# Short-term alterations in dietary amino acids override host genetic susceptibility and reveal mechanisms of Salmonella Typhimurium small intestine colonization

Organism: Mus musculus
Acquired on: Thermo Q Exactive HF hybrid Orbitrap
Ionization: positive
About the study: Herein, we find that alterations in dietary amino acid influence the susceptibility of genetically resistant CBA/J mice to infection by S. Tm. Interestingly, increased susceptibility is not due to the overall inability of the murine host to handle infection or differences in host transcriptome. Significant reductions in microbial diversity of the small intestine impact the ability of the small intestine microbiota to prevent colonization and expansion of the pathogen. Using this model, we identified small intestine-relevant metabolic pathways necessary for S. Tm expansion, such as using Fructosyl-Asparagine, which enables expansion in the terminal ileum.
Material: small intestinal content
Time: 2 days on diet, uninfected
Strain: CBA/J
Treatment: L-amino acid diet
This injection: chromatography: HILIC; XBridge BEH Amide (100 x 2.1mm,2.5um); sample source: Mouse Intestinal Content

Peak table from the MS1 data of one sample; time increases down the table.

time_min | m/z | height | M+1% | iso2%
5.88 | 74.0964 | 3.6e6 | - | -
5.91 | 72.0808 | 3.3e6 | - | -
5.92 | 676.4390 | 1.1e6 | 37 | 8
5.92 | 104.0707 | 6.9e5 | - | -
5.94 | 189.1234 | 1.9e6 | - | -
5.94 | 373.2444 | 6.8e5 | 17 | -
5.94 | 244.0792 | 5.2e5 | - | -
5.96 | 189.1234 | 2.3e6 | 9 | -
5.96 | 446.2608 | 1.1e6 | 24 | -
5.96 | 119.0491 | 1.7e6 | - | -
5.96 | 468.2429 | 1.0e6 | 21 | -
5.96 | 484.2168 | 5.3e5 | 22 | -
5.96 | 80.1313 | 1.1e6 | - | -
5.97 | 223.1077 | 1.2e6 | 13 | -
5.97 | 810.4117 | 9.6e5 | 43 | -
5.98 | 204.0632 | 9.1e5 | - | -
5.98 | 789.4332 | 5.4e5 | - | -
5.99 | 323.1825 | 5.2e5 | 23 | -
5.99 | 260.1605 | 1.1e6 | 19 | -
5.99 | 405.1058 | 6.0e5 | 21 | -
5.99 | 512.2692 | 5.9e5 | 27 | -
6.00 | 788.4298 | 1.2e6 | - | -
6.00 | 119.0833 | 5.5e5 | - | -
6.00 | 166.0583 | 2.1e6 | 7 | -
6.00 | 95.0494 | 1.7e6 | 9 | -
6.01 | 162.1125 | 2.4e6 | - | -
6.01 | 80.1313 | 2.4e6 | - | -
6.01 | 91.0546 | 2.9e6 | 8 | -
6.01 | 282.1196 | 1.4e6 | 16 | -
6.01 | 121.0648 | 6.8e5 | - | -
6.02 | 490.2871 | 9.4e5 | - | -
6.02 | 183.0785 | 6.1e5 | - | -
6.02 | 403.2550 | 8.5e5 | - | -
6.03 | 349.1392 | 1.6e6 | - | -
6.03 | 363.1550 | 8.7e5 | - | -
6.03 | 331.1974 | 6.5e5 | - | -
6.03 | 166.0581 | 2.6e6 | - | -
6.03 | 137.0791 | 2.1e6 | 4 | -
6.03 | 184.0855 | 8.1e5 | - | -
6.04 | 80.1313 | 3.0e6 | 6 | -
6.04 | 663.8979 | 2.9e6 | 75 | -
6.04 | 250.1285 | 1.7e6 | 12 | -
6.04 | 182.0769 | 8.8e5 | - | -
6.04 | 859.4253 | 6.6e5 | 52 | 13
6.04 | 447.2236 | 6.1e5 | - | -
6.04 | 404.1928 | 5.8e5 | - | -
6.05 | 162.1125 | 3.0e6 | - | -
6.05 | 363.1695 | 8.0e5 | 20 | -
6.05 | 182.0872 | 6.4e5 | - | -
6.06 | 546.3133 | 5.5e5 | 19 | -
6.06 | 330.1437 | 5.2e5 | - | -
6.06 | 116.0705 | 2.4e6 | - | -
6.06 | 81.0340 | 1.7e6 | - | -
6.06 | 695.1334 | 1.6e6 | - | -
6.06 | 519.1570 | 1.3e6 | 18 | -
6.06 | 854.2252 | 1.1e6 | - | -
6.06 | 795.4303 | 9.9e5 | - | -
6.06 | 232.1180 | 8.5e5 | - | -
6.06 | 345.2131 | 5.9e5 | - | -
6.06 | 316.1866 | 9.1e5 | 19 | -
6.07 | 375.2237 | 5.8e5 | 24 | -
6.07 | 454.1583 | 3.8e6 | 17 | 3
6.07 | 330.2022 | 5.5e5 | - | -
6.08 | 81.0340 | 1.8e6 | 6 | -
6.08 | 395.1924 | 6.7e5 | - | -
6.08 | 311.1317 | 1.1e6 | - | -
6.09 | 138.0550 | 1.7e6 | - | -
6.09 | 294.1545 | 1.4e6 | - | -
6.09 | 866.4037 | 5.5e5 | - | -
6.09 | 664.2110 | 5.1e5 | 30 | -
6.09 | 229.1547 | 1.3e6 | - | -
6.10 | 359.0612 | 2.0e6 | - | -
6.10 | 74.0964 | 2.9e6 | - | -
6.10 | 452.1427 | 1.3e6 | 18 | -
6.10 | 734.4557 | 5.2e5 | 40 | -
6.10 | 573.3353 | 5.1e5 | 35 | -
6.11 | 138.0550 | 2.4e6 | 8 | -
6.11 | 158.0925 | 1.1e6 | 8 | -
6.11 | 366.0948 | 8.0e5 | - | -
6.11 | 417.1742 | 5.4e5 | - | -
6.11 | 351.1242 | 1.2e6 | - | -
6.12 | 389.1317 | 3.2e6 | - | -
6.12 | 172.1723 | 3.8e6 | 10 | -
6.12 | 244.0792 | 1.3e6 | 8 | -
6.12 | 347.0948 | 8.4e5 | 12 | -
6.12 | 381.0432 | 7.6e5 | 16 | -
6.12 | 226.0450 | 7.0e5 | 10 | -
6.13 | 165.1314 | 1.1e6 | 8 | -
6.13 | 170.1627 | 6.9e5 | - | -
6.13 | 138.0526 | 1.4e6 | - | -
6.15 | 90.9769 | 1.7e6 | - | -
6.15 | 201.0523 | 7.8e5 | - | -
6.15 | 72.0808 | 2.2e6 | - | -
6.16 | 412.1429 | 7.3e5 | 16 | -
6.16 | 434.1249 | 2.0e6 | 16 | -
6.17 | 126.0219 | 1.7e6 | - | -
6.17 | 193.1510 | 7.6e5 | - | -
6.17 | 571.1701 | 7.6e5 | 24 | -
6.17 | 502.1123 | 7.0e5 | 18 | -
6.17 | 158.9641 | 2.4e6 | - | -
6.18 | 297.0797 | 3.3e6 | 13 | -
6.18 | 365.0670 | 2.5e6 | 12 | -
6.18 | 501.0419 | 9.1e5 | 13 | -
6.18 | 570.0997 | 5.7e5 | 22 | -
6.18 | 638.0870 | 5.4e5 | 18 | -
6.19 | 569.0293 | 8.3e5 | 18 | -
6.19 | 433.0545 | 1.2e6 | 14 | -
6.19 | 637.0166 | 5.1e5 | 23 | -
6.20 | 363.9965 | 1.7e6 | 11 | -
6.20 | 635.9463 | 6.8e5 | - | -
6.20 | 703.9336 | 6.0e5 | 18 | -
6.20 | 228.0219 | 3.6e6 | 7 | -
6.20 | 148.0039 | 2.8e6 | - | -
6.20 | 431.9841 | 1.9e6 | 12 | -
6.20 | 161.0379 | 1.9e6 | 9 | -
6.20 | 498.9012 | 1.9e6 | 8 | 4
6.20 | 499.9715 | 1.6e6 | 11 | -
6.20 | 567.9590 | 9.3e5 | 15 | -
6.20 | 702.8633 | 6.5e5 | 18 | -
6.20 | 508.0780 | 5.7e5 | 30 | -
6.21 | 430.9138 | 3.2e6 | 8 | -
6.21 | 294.9389 | 2.4e6 | 6 | -
6.21 | 566.8887 | 1.1e6 | 10 | -
6.21 | 634.8759 | 7.8e5 | - | -
6.21 | 375.0184 | 7.7e5 | 11 | -
6.21 | 443.0059 | 5.2e5 | 11 | -
6.22 | 307.0310 | 9.6e5 | 8 | -
6.23 | 577.9104 | 6.1e5 | - | -
6.23 | 441.9355 | 1.4e6 | - | -
6.23 | 128.0177 | 8.4e5 | - | -
6.23 | 411.1137 | 8.0e5 | - | -
6.24 | 237.9733 | 2.7e6 | 4 | 5
6.24 | 372.1029 | 2.2e6 | - | -
6.24 | 118.0862 | 1.9e6 | - | -
6.24 | 373.9480 | 1.9e6 | 7 | 4
6.24 | 440.0904 | 9.4e5 | - | -
6.24 | 509.9232 | 9.4e5 | 11 | -
6.24 | 171.9817 | 5.3e5 | - | -
6.25 | 316.9825 | 6.8e5 | - | -
6.25 | 645.8978 | 5.9e5 | - | -
6.25 | 384.9697 | 6.2e5 | - | -
6.26 | 639.2744 | 8.6e5 | 33 | 7
6.27 | 118.0862 | 1.7e6 | - | -
6.28 | 617.2925 | 2.6e6 | 33 | 7
6.31 | 868.4382 | 8.8e5 | 98 | -
6.32 | 857.4472 | 1.6e6 | 104 | -
6.32 | 118.0862 | 1.8e6 | - | -
6.32 | 189.1235 | 5.7e5 | - | -
6.34 | 155.0104 | 5.8e5 | - | -
6.35 | 695.3782 | 1.1e6 | 39 | 9
6.35 | 232.1180 | 6.8e5 | - | -
6.35 | 559.3085 | 6.2e5 | 23 | -
6.36 | 118.0862 | 1.8e6 | - | -
6.36 | 676.3737 | 1.3e6 | - | -
6.37 | 187.1078 | 3.1e6 | - | -
6.37 | 203.0526 | 8.0e5 | - | -
6.38 | 118.0862 | 1.8e6 | - | -
6.38 | 676.8753 | 1.0e6 | 14 | -
6.38 | 585.4082 | 2.2e6 | - | -
6.39 | 401.2870 | 2.3e6 | 22 | -
6.40 | 497.1335 | 6.1e5 | 23 | -
6.40 | 586.4119 | 6.8e5 | - | -
6.41 | 205.0683 | 1.6e6 | - | -
6.41 | 366.0949 | 1.2e6 | 17 | 9
6.41 | 302.1111 | 7.3e5 | 15 | -
6.41 | 555.2537 | 1.3e6 | 31 | -
6.42 | 312.1528 | 1.9e6 | - | -
6.42 | 290.1709 | 1.2e6 | - | -
6.42 | 351.1242 | 3.1e6 | - | -
6.42 | 282.1423 | 1.2e6 | - | -
6.42 | 349.1393 | 1.0e6 | - | -
6.42 | 272.1604 | 5.2e5 | - | -
6.43 | 205.0683 | 2.1e6 | - | -
6.43 | 539.2799 | 8.7e5 | - | -
6.43 | 533.2718 | 6.7e5 | 27 | -
6.43 | 353.1793 | 5.6e5 | - | -
6.43 | 260.1605 | 1.1e6 | 12 | -
6.44 | 277.0893 | 5.9e5 | - | -
6.44 | 339.1638 | 1.2e6 | - | -
6.44 | 510.2536 | 8.6e5 | 25 | -
6.44 | 673.3875 | 5.3e5 | 39 | -
6.45 | 330.1439 | 1.1e6 | - | -
6.45 | 316.1867 | 7.4e5 | 20 | -
6.45 | 317.1820 | 5.7e5 | - | -
6.45 | 233.1496 | 1.7e6 | 12 | -
6.45 | 321.1444 | 5.6e5 | 21 | -
6.46 | 153.1584 | 2.5e6 | - | -
6.46 | 384.1146 | 2.0e6 | - | -
6.46 | 383.1158 | 1.0e6 | - | -
6.46 | 365.1797 | 5.3e5 | 19 | -
6.46 | 488.2714 | 1.3e6 | 22 | -
6.46 | 331.1974 | 1.0e6 | - | -
6.46 | 301.1505 | 9.5e5 | - | -
6.46 | 407.2651 | 7.5e5 | - | -
6.46 | 82.0335 | 6.2e5 | - | -
6.47 | 268.1267 | 2.8e6 | 13 | -
6.47 | 213.1234 | 1.1e6 | - | -
6.48 | 592.3065 | 3.3e6 | 29 | 6
6.48 | 549.3493 | 5.3e5 | - | -
6.49 | 132.1019 | 8.3e5 | - | -
